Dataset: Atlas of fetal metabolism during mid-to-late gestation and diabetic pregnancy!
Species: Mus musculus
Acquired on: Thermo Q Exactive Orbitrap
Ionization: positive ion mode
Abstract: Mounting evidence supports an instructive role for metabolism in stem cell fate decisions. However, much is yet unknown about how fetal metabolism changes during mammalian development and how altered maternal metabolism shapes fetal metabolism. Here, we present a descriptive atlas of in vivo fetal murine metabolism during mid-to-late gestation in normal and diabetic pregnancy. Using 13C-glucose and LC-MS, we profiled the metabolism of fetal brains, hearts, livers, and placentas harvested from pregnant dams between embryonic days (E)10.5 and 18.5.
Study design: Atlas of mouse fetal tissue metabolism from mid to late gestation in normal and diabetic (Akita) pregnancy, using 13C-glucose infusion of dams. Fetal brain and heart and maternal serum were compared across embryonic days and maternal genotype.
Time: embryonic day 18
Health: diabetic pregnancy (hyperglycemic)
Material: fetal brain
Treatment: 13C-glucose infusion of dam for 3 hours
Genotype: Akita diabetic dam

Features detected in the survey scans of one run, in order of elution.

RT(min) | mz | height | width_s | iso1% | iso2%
20.58 | 140.021 | 7.6e3 | 279 | - | -
20.58 | 101.060 | 6.6e3 | 320 | - | -
20.58 | 113.096 | 6.1e3 | 313 | - | -
20.58 | 217.007 | 5.6e3 | 202 | - | -
20.58 | 161.096 | 5.2e3 | 51 | - | -
20.58 | 334.960 | 4.5e3 | 58 | - | -
20.58 | 286.201 | 4.5e3 | 20 | - | -
20.58 | 206.102 | 4.5e3 | 58 | - | -
20.58 | 216.196 | 4.2e3 | 41 | - | -
20.64 | 136.021 | 4.6e4 | 133 | - | -
20.64 | 212.128 | 4.5e4 | 151 | - | -
20.64 | 72.081 | 3.7e4 | 227 | - | -
20.64 | 199.996 | 2.0e4 | 272 | - | -
20.64 | 218.984 | 7.6e3 | 265 | - | -
20.64 | 415.915 | 5.2e3 | 188 | - | -
20.64 | 156.138 | 4.7e3 | 41 | - | -
20.64 | 143.011 | 4.5e3 | 34 | - | -
20.70 | 212.075 | 1.1e4 | 17 | - | -
20.70 | 195.974 | 5.6e3 | 152 | - | -
20.70 | 118.073 | 4.6e3 | 34 | - | -
20.70 | 149.137 | 4.1e3 | 34 | - | -
20.76 | 212.139 | 8.2e3 | 30 | - | -
20.76 | 216.123 | 4.7e3 | 61 | - | -
20.76 | 170.154 | 3.7e3 | 20 | - | -
20.81 | 403.937 | 1.0e4 | 261 | - | -
20.81 | 133.086 | 5.5e3 | 310 | - | -
20.81 | 196.118 | 4.7e3 | 34 | - | -
20.81 | 200.951 | 4.1e3 | 27 | - | -
20.87 | 212.132 | 2.0e4 | 24 | - | -
20.87 | 212.070 | 1.0e4 | 71 | - | -
20.87 | 187.096 | 5.3e3 | 154 | - | -
20.93 | 212.115 | 1.2e4 | 41 | - | -
20.93 | 308.999 | 4.6e3 | 86 | - | -
20.93 | 260.912 | 4.5e3 | 99 | - | -
20.93 | 419.892 | 4.5e3 | 45 | - | -
20.93 | 205.143 | 4.4e3 | 51 | - | -
20.98 | 212.179 | 2.8e4 | 20 | - | -
20.98 | 419.914 | 1.1e4 | 254 | - | -
20.98 | 170.125 | 4.6e3 | 51 | - | -
21.04 | 216.048 | 1.5e4 | 275 | - | -
